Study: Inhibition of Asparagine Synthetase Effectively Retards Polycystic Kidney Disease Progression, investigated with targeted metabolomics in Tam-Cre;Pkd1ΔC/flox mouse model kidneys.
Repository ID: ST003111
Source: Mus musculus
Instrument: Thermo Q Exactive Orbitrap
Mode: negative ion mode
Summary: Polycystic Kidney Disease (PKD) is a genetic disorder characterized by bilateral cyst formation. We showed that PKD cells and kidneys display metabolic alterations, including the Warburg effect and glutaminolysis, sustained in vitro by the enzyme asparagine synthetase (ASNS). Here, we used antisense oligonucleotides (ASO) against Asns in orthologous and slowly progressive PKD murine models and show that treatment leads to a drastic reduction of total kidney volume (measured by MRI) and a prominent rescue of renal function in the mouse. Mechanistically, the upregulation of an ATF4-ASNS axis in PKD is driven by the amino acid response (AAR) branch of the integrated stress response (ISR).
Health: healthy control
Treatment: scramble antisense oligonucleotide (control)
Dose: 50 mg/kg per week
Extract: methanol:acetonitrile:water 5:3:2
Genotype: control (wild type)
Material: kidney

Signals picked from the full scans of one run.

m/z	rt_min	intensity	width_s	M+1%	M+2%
116.929	3.11	5.9e7	3	-	-
611.544	3.11	3.5e6	2	47	8
281.249	3.11	2.0e7	2	19	2
158.939	3.11	4.5e6	14	-	-
118.927	3.12	1.6e6	3	-	-
116.929	3.15	5.1e7	3	-	-
117.929	3.19	6.3e6	3	-	-
136.892	3.19	1.4e6	3	-	-
747.518	3.21	5.5e6	5	46	11
116.929	3.22	5.4e7	2	0	-
117.929	3.22	6.6e6	6	-	-
136.892	3.22	1.2e6	2	-	-
269.249	3.23	3.3e6	3	18	-
116.929	3.24	5.3e7	2	-	-
106.041	3.26	2.7e7	1	-	-
83.025	3.26	4.0e6	1	-	-
145.052	3.26	2.3e6	1	-	-
131.036	3.26	2.2e6	1	-	-
65.015	3.26	1.4e6	1	-	-
157.052	3.26	8.7e5	1	-	-
136.892	3.27	1.5e6	4	-	-
417.322	3.27	9.0e5	2	29	5
269.249	3.31	3.7e6	2	18	2
116.929	3.32	5.5e7	4	0	-
116.929	3.33	6.2e7	2	0	3
117.929	3.33	6.9e6	5	-	-
134.895	3.33	6.1e6	5	-	-
114.934	3.33	3.2e6	20	-	-
136.892	3.33	1.9e6	1	-	-
511.359	3.35	2.2e6	34	29	-
534.409	3.35	1.4e6	32	-	-
773.534	3.35	1.1e6	7	47	15
118.927	3.37	1.5e6	1	-	-
117.929	3.38	6.9e6	6	-	-
136.892	3.38	2.5e6	1	-	-
135.895	3.38	8.9e5	7	-	-
145.963	3.38	2.0e6	34	-	-
509.362	3.39	5.5e6	49	31	-
118.927	3.39	1.4e6	3	-	-
536.381	3.39	1.3e6	74	-	-
116.929	3.40	5.7e7	2	-	-
136.892	3.40	1.9e6	6	-	-
116.929	3.41	5.4e7	1	0	-
134.895	3.41	6.0e6	4	-	-
116.929	3.48	5.5e7	6	-	-
117.929	3.48	6.2e6	5	-	-
114.934	3.48	2.8e6	5	-	-
136.892	3.49	1.1e6	2	-	-
116.929	3.56	5.5e7	2	0	-
136.892	3.56	8.2e5	2	-	-
114.934	3.59	3.7e6	4	-	-
221.121	3.59	1.4e6	35	-	-
117.929	3.60	8.3e6	4	-	-
136.892	3.62	1.2e6	4	-	-
116.928	3.62	9.7e7	5	-	-
283.264	3.64	3.8e7	4	19	2
117.929	3.64	1.1e7	3	-	-
613.560	3.64	2.8e6	4	42	8
445.372	3.64	1.3e6	4	29	-
159.939	3.64	1.1e6	7	17	-
379.252	3.64	1.1e6	4	-	-
343.171	3.64	9.2e5	19	-	-
114.934	3.64	5.6e6	4	-	-
216.854	3.65	1.0e6	11	-	-
341.174	3.65	2.2e6	19	11	-
136.892	3.66	1.5e6	5	-	-
116.928	3.68	1.1e8	1	0	1
158.939	3.69	1.1e7	12	2	3
159.939	3.69	1.3e6	6	-	-
116.928	3.70	1.2e8	3	-	-
114.934	3.70	6.3e6	5	-	-
118.927	3.70	3.4e6	13	-	-
106.041	3.72	8.6e5	1	-	-
88.004	3.74	2.5e6	2	-	-
533.406	3.75	4.6e6	4	33	5
810.529	3.75	3.3e6	2	47	12
722.513	3.75	3.0e6	2	43	10
365.218	3.75	2.5e6	5	13	7
766.540	3.75	2.4e6	2	49	12
764.524	3.75	2.0e6	2	46	-
305.197	3.75	1.9e6	5	11	5
221.121	3.75	1.8e6	7	12	5
746.513	3.75	1.5e6	2	53	-
239.078	3.75	1.1e6	6	8	-
239.060	3.75	1.0e6	3	8	11
834.529	3.75	9.5e5	1	36	19
391.315	3.75	8.6e5	4	-	-
375.294	3.75	8.0e6	4	20	4
88.004	3.75	1.4e6	1	-	-
89.024	3.75	1.3e6	1	-	-
738.508	3.75	1.3e6	2	43	-
762.508	3.75	1.2e6	2	47	-
155.002	3.75	1.1e6	2	-	-
826.560	3.75	9.1e5	3	54	13
748.529	3.75	8.8e5	2	56	-
840.576	3.76	3.1e6	2	50	15
864.576	3.76	2.3e6	2	54	-
844.607	3.76	2.1e6	2	50	16
761.581	3.76	1.7e6	4	50	12
818.592	3.76	1.2e6	2	47	18
868.608	3.76	8.3e5	2	57	-
519.391	3.76	2.1e6	2	32	5
136.892	3.76	1.8e6	2	-	-
351.203	3.76	1.4e6	2	14	6
145.963	3.77	1.9e6	35	-	-
452.278	3.78	8.2e5	2	24	-
141.017	3.78	2.8e6	2	5	-
134.895	3.80	3.2e6	2	-	-
136.892	3.80	1.1e6	1	-	-
200.893	3.80	1.0e6	1	-	-
276.875	3.80	2.1e6	2	-	-
198.897	3.81	1.4e6	2	-	-
136.892	3.82	1.5e6	4	-	-
116.929	3.83	6.1e6	5	-	-
117.929	3.86	8.0e5	6	-	-
194.906	3.87	5.2e6	11	-	-
195.906	3.87	8.5e5	10	-	-
116.929	3.88	6.6e6	2	-	-
116.929	3.90	6.6e6	2	-	-
134.895	3.90	2.3e6	7	-	-
116.929	3.91	6.3e6	3	-	-
294.831	4.00	3.1e6	13	28	-
216.854	4.00	2.6e6	15	-	-
116.929	4.01	5.9e6	4	-	-
116.929	4.11	4.5e6	3	-	-
141.017	4.12	1.2e6	1	-	-
116.929	4.13	3.7e6	1	-	-
141.017	4.14	2.0e6	6	5	-
116.929	4.19	3.4e6	3	-	-
116.929	4.23	3.2e6	1	-	-
83.025	4.23	1.0e6	1	-	-
116.929	4.24	3.3e6	2	-	-
83.025	4.24	1.1e6	2	-	-
83.025	4.29	1.2e6	2	-	-
116.929	4.31	3.2e6	6	-	-
83.025	4.32	1.4e6	2	-	-
116.929	4.37	2.8e6	2	-	-
83.025	4.37	1.4e6	2	-	-
83.025	4.38	1.4e6	2	-	-
116.929	4.43	2.6e6	1	-	-
83.025	4.50	1.3e6	4	-	-
83.025	4.50	1.2e6	1	-	-
145.963	4.52	1.8e6	16	-	-
116.929	4.57	2.5e6	1	-	-
83.025	4.57	1.2e6	2	-	-
116.929	4.60	2.5e6	1	-	-
83.025	4.63	1.2e6	1	-	-
83.025	4.63	1.2e6	3	-	-
116.929	4.66	2.5e6	2	-	-
83.025	4.67	1.1e6	1	-	-
116.929	4.71	2.4e6	2	-	-
116.929	4.73	2.5e6	6	-	-
145.963	4.73	1.7e6	6	-	-
83.025	4.73	1.0e6	2	-	-
83.025	4.75	1.1e6	1	-	-
116.929	4.79	2.4e6	3	-	-
83.025	4.79	1.1e6	4	-	-
83.025	4.84	1.0e6	2	-	-
116.929	4.85	2.2e6	1	-	-
83.025	4.85	1.0e6	3	-	-
116.929	4.86	2.3e6	2	-	-
116.929	4.88	2.3e6	4	-	-
83.025	4.91	9.2e5	3	-	-
83.025	4.92	1.1e6	6	-	-
